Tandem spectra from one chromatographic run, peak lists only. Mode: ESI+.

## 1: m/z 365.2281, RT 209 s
113.0133 24
114.9137 22
185.0947 16
194.1169 21
225.2730 20
226.0545 28
234.0821 24
267.2153 15
279.3009 15
303.1757 23
305.9440 16
320.2117 35
321.0212 17
329.3085 21
335.1339 14
347.3229 100
349.3135 18
356.1953 16

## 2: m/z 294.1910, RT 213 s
99.0396 9
100.0969 10
100.9771 25
123.0325 32
135.9531 10
167.0175 9
170.1138 22
180.0460 11
191.0760 9
196.0245 11
200.0290 9
225.0794 14
230.9919 28
250.1074 17
259.1834 15
276.2302 94
277.2430 100
280.0093 12

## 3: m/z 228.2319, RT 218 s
88.1240 13
117.0541 4
140.0126 15
155.0143 4
164.0016 6
170.0808 8
175.1417 4
196.0945 16
197.1494 9
201.1636 15
210.1452 100
211.1626 45

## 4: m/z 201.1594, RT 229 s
58.0815 8
74.0315 100
100.1225 5
102.0075 14
111.0339 5
112.0996 5
123.0687 12
138.0683 65
145.0368 6
153.0334 9
156.0889 44
157.0880 5
168.0823 25
171.0633 51
173.1917 10
183.0880 29
184.0832 14

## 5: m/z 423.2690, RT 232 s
125.9581 9
133.0848 9
218.2405 7
223.1055 100
354.9738 8
403.7719 8

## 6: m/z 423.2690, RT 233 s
171.0362 9
196.1428 10
201.1343 8
213.0771 8
223.0276 50
239.0865 10
253.1272 8
292.0909 13
329.1945 9
347.2583 26
351.3116 10
362.3849 8
365.2480 34
369.3093 11
379.3535 11
391.1734 10
405.4010 39
414.8922 100

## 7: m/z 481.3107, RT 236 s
157.0633 53
181.1339 18
210.0084 20
213.1096 14
215.1795 33
329.1853 14
349.2895 12
350.1761 17
353.2600 36
369.2618 98
387.2549 100
397.1426 30
405.3375 87
423.3899 59
463.2268 86
464.5072 29
470.0485 19
472.7375 75

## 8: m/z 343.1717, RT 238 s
122.9228 11
136.9656 5
181.0829 14
183.0325 10
195.1600 12
197.0497 13
211.0280 45
243.0387 7
255.0584 100
269.1023 25
283.1673 12
295.2275 4
296.1400 27
325.1659 18
326.3472 8

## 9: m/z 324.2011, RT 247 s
90.9623 21
140.1434 98
150.0541 42
229.2117 21
229.9985 23
271.1682 39
289.1797 100
305.0570 26
305.2233 43
306.2031 40
306.2309 21
306.2576 27
307.1899 54

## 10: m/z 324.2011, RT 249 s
140.0658 8
193.1020 9
223.1770 5
239.0942 9
247.1465 5
252.0767 7
265.1596 16
266.2873 6
267.0962 17
278.2556 6
282.1111 7
288.2075 23
289.1979 35
292.2815 8
296.3401 7
305.3390 17
306.1678 100
307.2348 74

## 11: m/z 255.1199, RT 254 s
122.9717 7
137.0300 5
140.0188 5
181.0533 13
195.0807 100
236.1818 6
237.1238 26
238.1364 6

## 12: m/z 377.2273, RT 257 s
113.0570 6
174.1632 17
190.0544 8
243.0688 6
245.1021 9
271.2940 6
274.0930 6
289.2132 8
295.0107 19
317.2457 19
317.9857 5
319.1699 13
321.2574 12
331.4017 6
341.2520 14
350.3600 7
359.3779 100
360.3636 34

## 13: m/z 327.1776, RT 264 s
123.0230 31
133.0746 11
136.8936 14
175.0509 12
181.1362 25
183.1528 16
195.0881 67
197.0759 15
209.0708 12
211.1230 13
239.1886 17
250.9648 74
253.1201 88
267.1324 87
269.2282 18
291.2741 12
309.2355 100
310.3083 17

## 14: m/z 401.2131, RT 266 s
123.0047 9
137.0277 12
181.0848 26
195.0712 46
197.0628 10
211.0948 6
213.1427 4
239.0735 13
253.1105 43
255.1529 21
269.0813 21
283.2142 7
313.2109 100
327.1659 51
341.2259 11
343.2996 8
369.3767 4
383.3084 23

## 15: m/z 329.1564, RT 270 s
122.9503 9
136.9999 21
137.9828 4
139.0119 12
181.0509 17
183.0267 31
195.1400 12
197.0765 74
211.1614 6
239.0991 5
251.0912 7
253.0711 10
255.1231 100
269.1872 22
311.2479 17

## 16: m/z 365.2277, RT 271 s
123.0898 10
155.0800 7
174.0924 91
205.1274 9
209.1311 9
248.2166 7
251.1781 19
253.2251 7
261.0751 7
265.1424 16
277.1265 17
293.3012 11
305.1811 41
307.3008 40
319.2695 10
321.2310 12
347.2874 100
348.4038 22

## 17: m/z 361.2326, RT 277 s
155.0706 16
197.1750 17
213.1730 13
233.7654 12
251.0373 11
252.2436 12
253.1544 19
269.3251 23
275.8451 12
287.1773 18
288.0331 19
295.2025 13
301.0864 15
317.1532 21
319.1127 11
329.1820 19
343.3766 100
344.3442 22

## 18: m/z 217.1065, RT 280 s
111.0600 11
129.1140 6
142.1084 6
154.9712 83
157.0612 5
161.0534 15
170.1004 5
173.0419 81
175.0312 17
182.0997 6
189.0526 11
198.2496 5
199.0566 100
200.1582 50

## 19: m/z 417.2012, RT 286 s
195.1276 12
197.0501 23
213.0917 14
233.1263 16
253.0720 14
255.2065 24
269.0553 13
301.2506 12
329.1696 100
332.2561 13
341.2856 16
343.1749 49
345.2404 12
357.1752 20
385.2643 27
399.2579 91
400.2570 28
408.9739 16

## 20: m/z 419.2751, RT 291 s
127.0915 23
229.2042 12
275.1230 100
287.2559 19
292.2804 12
293.2565 23
320.1779 32
334.2600 26
335.1833 13
338.2649 13
345.1629 16
361.3393 21
363.2437 33
374.1994 23
381.3466 14
383.1649 17
401.2237 68
402.3365 22

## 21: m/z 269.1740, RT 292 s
95.0854 12
105.0334 10
109.1011 21
121.1013 8
123.1168 24
128.9536 12
139.0755 12
140.1074 8
151.1483 8
153.0911 12
163.1483 19
165.1638 39
195.0998 13
205.1590 8
209.1538 32
233.1539 9
251.1640 16
269.1718 100

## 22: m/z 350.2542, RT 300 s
122.9516 7
194.1258 8
219.2300 8
220.0844 20
222.1857 12
224.1599 17
234.1187 7
248.0648 6
250.2268 12
262.2152 8
269.2340 6
274.1675 6
276.1528 7
287.1645 18
291.1505 10
292.2484 100
332.2231 54
333.1486 34

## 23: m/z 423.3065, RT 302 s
179.1235 5
213.1044 14
215.1606 11
295.3171 5
311.1786 4
329.2252 20
335.2499 5
346.1446 5
347.2096 100
363.3228 8
365.2204 54
378.3798 8
405.4054 20

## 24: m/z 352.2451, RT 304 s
122.9165 6
194.1528 22
208.1703 9
222.1687 11
224.1920 6
235.1839 5
252.1772 6
254.1588 7
266.3092 8
280.1617 6
293.3185 7
294.1938 11
295.1886 6
306.3091 6
307.3743 12
316.3095 6
334.2530 100
335.3539 38

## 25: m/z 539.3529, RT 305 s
122.9355 27
137.0291 5
139.0510 6
157.0364 6
180.9992 20
197.0489 6
215.0300 73
272.9703 4
409.2727 9
411.2796 5
427.1857 10
444.2213 4
445.3497 55
463.2502 100
481.1742 30
521.3666 8
522.2120 7

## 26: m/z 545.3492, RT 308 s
179.1734 23
195.1940 18
223.1721 19
239.1791 19
295.3576 28
297.3148 30
353.3508 53
425.3583 63
429.3733 28
471.3893 86
485.1128 74
487.2856 22
498.5119 17
510.5262 18
527.3303 100
528.3515 86
534.4514 52
536.3999 27

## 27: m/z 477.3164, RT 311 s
207.0962 12
211.2035 13
251.2209 30
269.2131 18
309.3067 30
343.3399 12
349.3510 25
363.3591 12
365.1709 21
367.4417 16
378.4017 26
383.3996 29
401.3830 31
419.2773 67
420.3246 13
459.2234 100
460.2572 60
466.3245 20

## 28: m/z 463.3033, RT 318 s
135.1067 8
171.1463 32
215.1948 11
255.1908 8
273.1815 11
291.2644 11
363.2545 17
364.3329 16
369.3036 22
381.2697 12
387.3545 29
403.3819 20
404.3204 13
405.3477 41
428.2953 26
445.3387 100
446.2343 82
454.8441 15

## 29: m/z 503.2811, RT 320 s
137.0002 11
181.0693 23
195.0262 69
197.0872 13
239.1297 22
253.1080 64
297.2403 11
311.1845 68
313.2399 14
325.3132 10
365.3920 11
369.2902 41
371.2667 71
385.3444 9
429.3079 100
443.4575 75
485.4212 23
486.5130 9

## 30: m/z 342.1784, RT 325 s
92.0303 15
156.1104 14
209.1453 13
210.9148 12
212.1478 12
226.0324 14
268.2760 18
279.2155 16
282.2362 11
286.2863 23
290.2094 12
296.2564 14
300.2386 13
306.2806 13
307.2385 25
310.1829 19
324.3832 86
325.2888 100

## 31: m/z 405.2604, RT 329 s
251.1259 5
267.1205 4
292.2550 7
304.2326 22
306.2596 6
311.2891 6
342.2304 14
347.1801 18
359.1469 19
360.1457 100
361.0690 4
378.3014 8
387.1477 43
388.1848 13

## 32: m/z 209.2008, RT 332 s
112.9529 5
123.0014 28
135.0594 11
149.0228 46
151.0039 7
153.1072 6
163.0893 13
165.0050 4
167.0513 8
173.1525 11
181.1625 9
191.1410 100
192.2205 5

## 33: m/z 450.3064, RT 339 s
110.0293 6
115.8913 7
123.0806 7
123.9957 5
128.9526 10
251.9182 6
292.2018 100
305.7909 7
307.3716 6
450.3073 21

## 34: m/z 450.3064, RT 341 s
123.0620 5
292.2561 20
356.3454 5
374.3038 12
387.1462 6
391.3664 14
392.3404 100
393.2308 7
394.1821 13
414.3722 8
415.3428 8
420.7977 6
432.3141 32
433.2640 29
441.8516 17
443.1665 5

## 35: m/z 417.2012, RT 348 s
205.1440 13
211.0579 13
285.1442 16
287.1248 11
299.2934 18
329.2359 15
332.2513 19
341.3871 14
343.1972 25
359.3140 25
372.2368 24
373.0500 15
381.2128 22
385.2735 16
398.3621 18
399.2382 100
400.2531 48
408.7968 22

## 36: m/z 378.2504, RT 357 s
292.2018 42
332.2336 6
360.2282 100

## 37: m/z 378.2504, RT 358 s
292.1986 100
360.2394 77
361.1984 12

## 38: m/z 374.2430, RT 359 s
123.0179 5
207.0499 5
289.1442 9
290.1900 11
291.1172 44
292.1198 5
297.2216 4
300.2759 5
311.2291 9
319.0230 100
329.2617 15
339.2620 9
344.3630 5
356.2327 55
357.1977 32
374.2404 48

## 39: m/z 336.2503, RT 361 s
252.2345 21
262.2669 6
276.1368 5
278.1915 8
290.3548 6
291.2861 4
294.2534 5
300.3116 7
304.2833 6
308.2330 8
317.2428 5
318.2341 100
319.2784 28

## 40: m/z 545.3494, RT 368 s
223.1441 20
237.1859 32
255.1620 25
295.1858 46
311.2603 33
353.2741 78
369.3173 34
411.3988 54
413.3619 76
425.4475 71
429.3387 63
471.4143 100
485.3429 76
486.9582 30
510.3940 17
527.3453 64
528.3867 22
536.3956 18

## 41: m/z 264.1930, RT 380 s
149.0600 4
150.0630 2
165.0700 1
183.0807 2
189.0912 1
190.0858 3
201.1281 1
204.1382 1
217.1230 1
232.1336 4
246.1854 1
247.1697 1
264.1935 100

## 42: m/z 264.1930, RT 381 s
149.0449 22
150.1428 16
166.1771 5
189.1074 8
190.1041 8
201.1476 6
205.2195 5
206.1552 8
218.0645 5
219.1885 5
220.1090 5
228.1501 5
229.1997 17
232.1373 63
236.2285 12
245.2379 34
246.1747 66
247.1656 100

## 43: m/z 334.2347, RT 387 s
224.0630 10
234.1895 4
250.1338 44
306.0606 7
316.1882 100
317.2383 10

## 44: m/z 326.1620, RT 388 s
207.2327 5
208.2513 5
209.1488 6
219.0911 26
222.1998 9
239.1200 6
243.0688 16
252.2052 6
266.2258 5
267.3241 7
281.1617 6
290.2534 19
291.3107 13
294.2516 10
298.3738 5
307.2925 17
308.2672 100
309.2299 46

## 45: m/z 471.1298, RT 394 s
195.0659 42
295.1767 22
327.2863 14
339.3279 31
353.3649 18
371.1859 14
372.2062 18
385.1857 36
396.4147 12
397.2717 43
411.3898 49
413.3503 47
415.3518 14
426.3574 14
435.2682 21
452.3970 49
453.3016 100
454.2819 50

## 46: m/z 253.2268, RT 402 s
111.0352 4
123.0863 8
175.1274 5
193.0456 7
195.1076 13
197.0802 8
207.2366 7
211.0786 10
217.1635 25
225.2304 16
235.1714 100
236.2338 11

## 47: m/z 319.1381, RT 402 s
263.0470 100

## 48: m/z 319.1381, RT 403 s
213.0989 5
235.1334 4
259.1838 4
261.1856 5
263.0106 100
273.0417 65
277.1317 10
300.1263 6
301.2281 47
302.2003 13

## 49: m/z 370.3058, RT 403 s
128.9541 5
132.1022 22
149.0609 6
156.1301 4
199.1584 4
215.8693 4
259.8643 5
263.1685 5
284.3351 4
285.1071 5
286.0959 25
296.1933 7
296.9187 4
310.2088 8
328.0782 6
332.2216 12
334.2357 100
352.2416 4

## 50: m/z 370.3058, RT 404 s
194.1810 9
195.0819 7
238.1554 7
281.0688 10
286.0571 15
294.2608 26
296.3034 12
309.3560 7
310.1613 31
312.1893 31
329.0111 23
332.1863 7
334.2488 78
335.2780 12
338.3400 8
352.1778 100
353.2414 39
362.2062 7

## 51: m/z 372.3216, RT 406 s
288.1259 100
289.1500 20
296.2446 9
298.2068 7
312.2441 6
314.2864 4
327.2302 12
334.2968 7
336.3438 5
337.1733 5
354.2293 33
355.1369 42

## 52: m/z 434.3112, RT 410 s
292.2290 4
331.3252 4
332.2914 8
358.3334 5
374.3650 6
376.2695 100
377.1900 8
378.2316 5
392.2470 12
415.3101 12
416.2873 23
417.3534 12

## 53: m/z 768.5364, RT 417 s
273.1603 15
370.2153 14
393.3091 100
463.3169 15
465.4863 65
469.1861 16
485.3716 35
505.2100 18
627.6354 28
670.6188 82
673.6703 16
684.2540 23
708.3920 27
709.4349 24
725.3842 34
733.5678 30
750.6254 14
751.5596 45

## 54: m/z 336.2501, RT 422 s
252.1297 15
318.2459 100
319.2961 7

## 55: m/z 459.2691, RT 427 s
297.2696 6
309.2512 31
310.3647 7
357.2378 5
360.2628 14
371.3926 6
373.1959 4
374.1466 6
376.3922 8
377.3181 13
399.3789 10
401.3935 14
403.2567 100
415.3179 6
436.8897 7
440.5278 8
441.3276 37
442.3428 14

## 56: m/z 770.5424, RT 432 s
395.2146 53
458.5289 29
465.5667 44
466.3162 58
467.3776 32
486.2502 34
531.2958 32
672.4286 29
673.3767 27
685.1147 31
686.2471 45
698.4612 24
708.6592 24
735.0831 41
752.5167 70
753.3423 100
754.1146 30
761.6921 28

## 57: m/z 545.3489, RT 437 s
170.0592 73
239.1172 15
376.2958 100
377.3262 18
413.3696 26
425.2938 14
429.3609 38
469.3658 20
471.5016 23
485.3006 61
487.4279 28
499.7419 15
500.9446 20
502.1627 12
509.4472 21
526.3877 13
527.5198 71
528.3831 17

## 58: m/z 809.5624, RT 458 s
207.9366 29
376.2303 20
434.2604 100
525.2390 18
539.0370 11
603.7618 11
624.6851 10
626.6107 10
650.8836 10
689.6204 13
712.7887 14
732.4326 15
737.2905 11
747.7226 25
764.9837 10
777.6677 10
780.4008 15
791.3877 37

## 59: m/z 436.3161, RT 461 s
209.0667 10
376.2884 41
377.2704 100
378.3427 28
417.3265 5
418.3375 16
419.3419 59

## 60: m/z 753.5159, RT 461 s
376.2597 65
377.2627 100
378.2655 58

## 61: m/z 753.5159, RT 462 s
376.3065 62
377.3056 100
378.3022 60

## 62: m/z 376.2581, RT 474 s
209.1343 4
292.2623 3
293.1623 30
302.2016 16
358.2617 23
376.2619 100

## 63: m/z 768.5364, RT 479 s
281.2205 5
328.3379 7
376.3580 78
393.3340 100
405.8404 6
465.3963 7
485.4471 6
554.3440 7
670.7241 7
683.6844 4
693.1848 5
710.9677 19
748.9293 6
750.3911 27
751.5621 73
752.7264 4

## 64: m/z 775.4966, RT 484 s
398.2415 59
399.2446 100
400.2473 57

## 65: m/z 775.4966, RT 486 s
398.2741 55
399.2841 100
400.2680 61

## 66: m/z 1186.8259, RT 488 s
281.9907 24
574.6635 22
700.5636 62
743.4427 43
797.6844 41
874.0408 41
877.5585 23
881.2223 27
1071.1910 88
1099.6082 61
1101.6726 100
1126.7056 51
1128.0312 34
1128.7174 23
1165.1166 65
1169.1587 24
1169.9108 37
1178.6909 40

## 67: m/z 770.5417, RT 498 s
376.3805 41
377.2635 31
395.2627 20
457.4056 24
463.2833 18
465.2532 44
665.4611 38
684.0430 41
685.2581 39
710.3167 28
713.4559 19
715.4444 17
718.0377 19
726.1683 18
741.2842 23
745.0024 17
752.8227 53
753.6464 100

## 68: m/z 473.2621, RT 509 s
97.0757 58
103.0746 15
131.8252 10
374.2440 100
405.1337 11
417.2194 12
432.0497 9
470.6961 10

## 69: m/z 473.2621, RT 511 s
239.1558 7
341.1877 20
356.3919 7
357.1935 9
374.2859 100
376.1018 12
381.3782 7
388.1645 11
401.3211 8
413.2990 21
415.3316 19
416.2255 7
417.3587 27
418.0506 9
427.2764 14
437.2167 8
455.1925 84
456.2697 45

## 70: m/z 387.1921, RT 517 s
101.0595 5
175.0155 71
227.0468 6
231.0782 19
275.0681 26
331.1304 100

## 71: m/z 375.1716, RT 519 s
209.0841 12
292.2040 8
293.1687 100
302.1879 54
319.1138 42
358.2637 80

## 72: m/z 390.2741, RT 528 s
209.1657 12
293.1490 28
302.1891 22
306.1983 25
307.1437 51
316.1601 28
317.2207 9
327.0570 7
330.1956 10
332.2091 10
333.1166 6
334.2321 9
346.2981 5
352.2177 7
354.2147 6
355.2171 6
372.2252 100
373.3114 21

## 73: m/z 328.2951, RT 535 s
95.0853 10
98.9839 20
105.0331 39
106.0369 13
149.0601 38
150.0630 21
179.1042 50
180.1086 58
193.1196 10
205.0860 42
206.0894 100
226.8863 35
233.0358 11
240.1669 10
253.8180 8
310.1518 63
310.2748 12
311.2375 21

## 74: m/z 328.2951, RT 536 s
149.0272 16
170.1146 8
180.1212 11
205.1130 16
206.0722 30
240.1847 16
250.9986 10
251.8663 7
252.9461 19
256.1601 8
265.2286 13
268.0771 8
282.2296 7
292.2531 38
293.1593 28
294.2271 7
310.1752 100
311.2143 76

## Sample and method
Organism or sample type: Homo sapiens
MS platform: LTQ Orbitrap Velos
Time: 12 hours
Method: lipidomics, positive mode
Treatment: MERS-CoV delta4b mutant infection
Material: Calu-3 2B4 cells
Project: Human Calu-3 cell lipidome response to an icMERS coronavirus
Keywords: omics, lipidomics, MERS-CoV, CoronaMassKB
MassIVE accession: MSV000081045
